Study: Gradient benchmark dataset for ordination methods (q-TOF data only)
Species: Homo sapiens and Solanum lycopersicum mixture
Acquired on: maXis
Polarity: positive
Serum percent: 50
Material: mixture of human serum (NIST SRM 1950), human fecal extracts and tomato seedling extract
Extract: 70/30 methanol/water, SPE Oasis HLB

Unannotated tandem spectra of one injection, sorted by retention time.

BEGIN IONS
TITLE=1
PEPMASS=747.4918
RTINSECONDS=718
95.0851 10
107.0848 7
109.0987 9
119.0835 11
121.0987 16
131.0838 8
133.1003 12
135.1138 13
145.0978 7
147.1161 20
149.1321 12
159.1155 14
173.1319 16
184.0721 13
215.1791 20
231.1727 8
233.1891 16
243.2130 7
259.2049 9
261.2212 20
307.2270 100
308.2292 22
335.2571 66
336.2624 18
337.2700 7
369.2416 8
585.4546 21
586.4488 13
END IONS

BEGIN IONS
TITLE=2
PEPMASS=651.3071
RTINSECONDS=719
459.2083 8
460.2206 4
473.2300 4
474.2355 2
485.2310 6
503.2425 5
505.2510 2
513.2292 2
531.2449 2
545.2642 2
549.2862 8
559.2688 100
560.2736 34
561.2769 7
577.2821 6
578.2896 3
587.2643 25
588.2692 8
591.2955 4
592.3079 3
619.2927 51
620.2936 21
621.2985 5
651.3163 43
END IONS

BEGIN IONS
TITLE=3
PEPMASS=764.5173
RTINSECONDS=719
133.1010 3
135.1154 3
147.1158 3
149.1308 3
184.0726 100
185.0751 10
186.0771 3
215.1797 4
233.1879 3
261.2209 2
307.2255 28
308.2314 6
309.2413 2
335.2575 25
336.2613 6
491.2593 5
519.3033 2
567.4426 5
585.4530 2
761.5953 3
END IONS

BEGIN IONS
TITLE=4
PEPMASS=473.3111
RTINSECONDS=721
149.1322 3
163.1382 3
173.0376 4
249.0654 18
251.0477 6
261.2427 3
305.1292 43
306.1310 13
307.1075 10
307.1391 5
361.1922 100
362.1254 3
362.1938 24
363.1748 4
417.2531 8
418.2654 7
END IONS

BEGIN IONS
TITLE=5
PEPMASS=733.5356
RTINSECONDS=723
109.0977 3
123.1073 3
135.1157 6
139.1049 3
143.0856 3
173.1359 3
175.1083 3
184.0723 100
185.0838 5
197.0829 3
213.1646 3
233.1904 3
237.1488 4
277.1836 3
278.2213 3
307.2355 5
308.2334 3
311.2520 3
339.2645 2
352.2206 3
361.2358 3
371.1681 3
419.2136 3
623.4304 4
733.5449 96
END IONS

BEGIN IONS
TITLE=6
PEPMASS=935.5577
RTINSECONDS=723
279.1953 3
306.9834 3
313.2794 3
491.2576 7
492.2763 4
657.3500 10
681.3489 7
769.4001 3
769.4883 73
770.4836 21
771.5018 4
774.5247 3
932.5376 4
935.5673 100
END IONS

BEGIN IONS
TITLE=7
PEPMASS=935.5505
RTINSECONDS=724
145.0521 6
305.9872 5
335.2520 6
491.2692 11
519.2795 5
520.2868 9
657.3454 20
681.3566 20
682.3522 10
769.4851 100
770.4863 37
771.4896 7
END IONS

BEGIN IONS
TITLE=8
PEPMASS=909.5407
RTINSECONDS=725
209.0758 1
215.1732 1
223.0940 1
283.0221 3
305.9794 5
307.2281 2
308.2324 1
311.2545 1
314.2736 1
491.2601 2
525.0377 1
653.3129 9
654.3235 3
659.3581 4
660.3703 1
747.5021 1
769.4839 7
770.4883 6
771.4792 3
869.4672 1
906.4860 1
907.5042 1
909.5538 100
END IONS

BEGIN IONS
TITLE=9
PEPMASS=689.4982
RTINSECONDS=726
97.1028 20
123.1101 22
191.0727 19
575.5019 100
576.5161 21
686.4287 23
END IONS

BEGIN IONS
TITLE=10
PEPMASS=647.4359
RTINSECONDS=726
133.1026 11
189.1269 12
335.1801 100
336.1843 40
391.2076 93
519.4104 23
520.4091 14
645.4795 15
END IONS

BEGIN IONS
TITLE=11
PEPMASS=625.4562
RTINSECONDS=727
331.9526 2
393.9697 4
413.9766 3
415.9713 2
455.9892 3
475.9923 4
477.9877 6
540.0049 16
541.0100 6
558.0147 5
559.0215 2
622.0292 100
623.0312 43
END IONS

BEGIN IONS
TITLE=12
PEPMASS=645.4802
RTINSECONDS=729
127.0597 81
183.0433 95
184.1717 74
197.0757 91
205.1185 75
251.1226 92
391.2126 75
519.3985 100
END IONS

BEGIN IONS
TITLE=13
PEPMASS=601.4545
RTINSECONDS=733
187.1476 43
237.1490 40
558.0199 100
599.4571 47
END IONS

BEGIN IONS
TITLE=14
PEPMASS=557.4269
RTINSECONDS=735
133.1001 64
139.1039 72
184.0763 78
221.0865 66
275.1751 100
END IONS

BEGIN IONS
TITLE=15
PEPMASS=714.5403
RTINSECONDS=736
94.0624 2
233.2263 4
245.2264 4
250.2522 12
254.2485 2
262.2525 100
263.2557 19
272.2557 6
280.2625 12
281.2577 3
504.4764 4
516.4752 12
517.4783 5
518.4990 4
534.4875 9
535.4942 4
END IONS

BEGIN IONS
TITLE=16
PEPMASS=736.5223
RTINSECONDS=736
161.1327 2
184.0721 29
185.0740 3
277.1396 2
304.2662 2
337.2677 2
376.2607 2
482.2995 2
554.5071 2
556.4603 1
623.4370 2
627.4480 3
734.5300 1
736.5317 100
END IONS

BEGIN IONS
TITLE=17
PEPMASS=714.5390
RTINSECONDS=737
233.2258 5
245.2247 4
250.2515 10
251.2552 2
262.2524 100
263.2552 18
264.2597 2
272.2565 4
280.2624 13
504.4767 3
516.4769 12
517.4801 5
518.4909 4
534.4867 8
535.4924 4
696.5372 2
END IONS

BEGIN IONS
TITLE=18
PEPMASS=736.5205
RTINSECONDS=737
184.0729 100
186.0801 8
320.2561 10
482.3138 12
627.4525 13
628.4623 8
734.5204 8
END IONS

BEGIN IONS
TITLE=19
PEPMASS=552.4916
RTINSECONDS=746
91.0515 11
105.0697 13
119.0835 8
121.0989 10
131.0858 16
142.0768 8
145.1009 30
146.1093 6
147.1135 10
157.1022 11
163.1115 6
165.0625 11
167.0128 7
167.0832 7
171.1183 8
173.1304 9
175.1501 6
181.0957 6
185.1320 8
195.1172 10
201.1649 7
211.1474 12
221.1376 8
250.2464 15
261.1608 7
262.2514 100
280.2608 20
550.6332 13
END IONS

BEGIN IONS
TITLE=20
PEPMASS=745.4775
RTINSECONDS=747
113.0560 4
184.0717 81
196.1004 4
209.0810 5
250.2475 5
262.2533 23
263.2555 11
395.2079 4
414.2186 5
416.2127 7
491.2659 22
493.2711 4
495.2933 14
496.2897 4
550.5021 8
569.5300 4
603.5214 4
697.5473 4
745.4830 100
END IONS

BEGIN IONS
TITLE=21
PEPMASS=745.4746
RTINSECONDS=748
89.0600 6
109.0981 8
135.1169 8
145.0506 12
181.0553 5
184.0728 89
185.0419 5
185.0773 10
203.0537 7
245.2304 7
253.1059 7
262.2295 7
262.2513 8
307.2249 10
311.2554 16
324.3256 9
355.1970 5
455.2041 6
469.2753 6
491.2587 100
492.2632 18
493.2670 7
495.2938 44
496.2996 18
516.4739 8
517.4804 5
550.5157 15
551.5201 8
END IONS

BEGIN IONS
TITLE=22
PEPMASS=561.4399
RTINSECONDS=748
95.0844 21
107.0828 10
121.0982 13
123.1152 11
131.0807 10
133.0951 14
135.1139 29
145.0976 13
149.1324 27
159.1122 10
173.1341 15
189.1645 13
201.1643 12
215.1813 31
233.1886 38
234.1911 11
303.1588 24
307.2242 21
309.2412 8
311.2558 39
312.2644 13
469.4012 12
487.4150 13
543.4495 11
544.4500 12
559.3963 100
559.5023 9
561.4434 28
END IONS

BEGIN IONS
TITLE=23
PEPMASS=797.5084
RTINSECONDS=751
110.1061 7
184.0733 67
307.1166 6
357.1908 6
378.1678 6
519.2957 7
668.4587 6
795.4062 7
795.5056 17
797.5181 100
END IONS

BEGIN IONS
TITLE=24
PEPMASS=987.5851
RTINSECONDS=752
109.1035 45
193.0828 45
366.1059 50
709.3638 100
END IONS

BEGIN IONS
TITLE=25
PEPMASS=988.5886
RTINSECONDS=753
315.1924 100
681.3526 71
709.3646 84
710.3809 84
END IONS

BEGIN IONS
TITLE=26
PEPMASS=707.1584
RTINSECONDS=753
121.1024 31
133.1008 19
134.9800 38
161.1350 20
169.0263 32
175.1462 25
184.0718 100
185.1307 22
223.0637 26
224.0659 24
300.0667 18
301.0511 17
335.2523 18
355.0724 33
356.0768 18
357.0733 38
358.0607 22
359.0297 17
361.0274 46
430.0989 17
495.2685 76
519.4094 19
551.3216 26
575.4969 18
595.4651 44
597.4863 24
607.3767 20
608.4020 25
END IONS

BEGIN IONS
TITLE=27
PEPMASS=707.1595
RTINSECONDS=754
107.0822 2
134.9789 4
147.1159 2
161.1295 2
184.0726 5
223.0594 3
225.0545 5
285.0097 3
287.0045 4
299.0592 6
301.0607 2
355.0651 3
356.0730 5
357.0616 10
358.0694 5
359.0290 3
360.0250 3
361.0244 4
431.0907 3
432.0807 2
495.2646 2
496.2690 3
551.3260 3
595.4692 6
597.4885 2
607.3943 5
663.4584 2
707.1680 100
END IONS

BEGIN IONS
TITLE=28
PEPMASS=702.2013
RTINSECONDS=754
124.9993 5
149.0461 6
167.0545 19
184.0725 99
185.0777 6
223.0632 55
224.0648 7
225.0413 32
281.0493 10
285.0089 37
286.0055 10
297.0807 8
299.0624 70
300.0601 28
303.0204 7
341.0191 13
342.0232 6
355.0702 100
356.0700 32
357.0662 21
358.0699 6
359.0255 63
360.0307 23
361.0224 6
371.1028 13
373.0807 10
429.0858 16
430.0890 8
END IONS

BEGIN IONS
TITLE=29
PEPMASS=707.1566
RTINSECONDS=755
167.0548 18
184.0733 17
223.0621 68
224.0675 25
225.0440 35
226.0422 12
227.0405 17
285.0107 18
286.0144 14
287.0056 21
288.0057 12
298.0826 13
299.0609 50
300.0634 29
301.0591 46
355.0685 70
356.0713 46
357.0669 100
358.0686 28
359.0238 25
360.0311 22
361.0244 43
371.1012 14
372.1005 12
373.1012 15
431.0888 24
551.3315 14
595.4712 28
END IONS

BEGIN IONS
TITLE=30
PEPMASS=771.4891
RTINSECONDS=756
86.0947 4
115.0393 3
137.0586 2
179.1389 2
184.0434 3
184.0733 100
185.0457 2
185.0750 6
187.1470 3
261.2249 2
277.1803 4
277.2183 3
278.1864 6
281.1032 3
313.2732 6
335.2725 3
336.2577 5
351.2602 2
471.2861 3
493.2749 34
494.2765 12
497.3080 4
519.2936 23
520.2935 10
589.4802 4
613.4569 3
614.4453 3
769.4968 5
END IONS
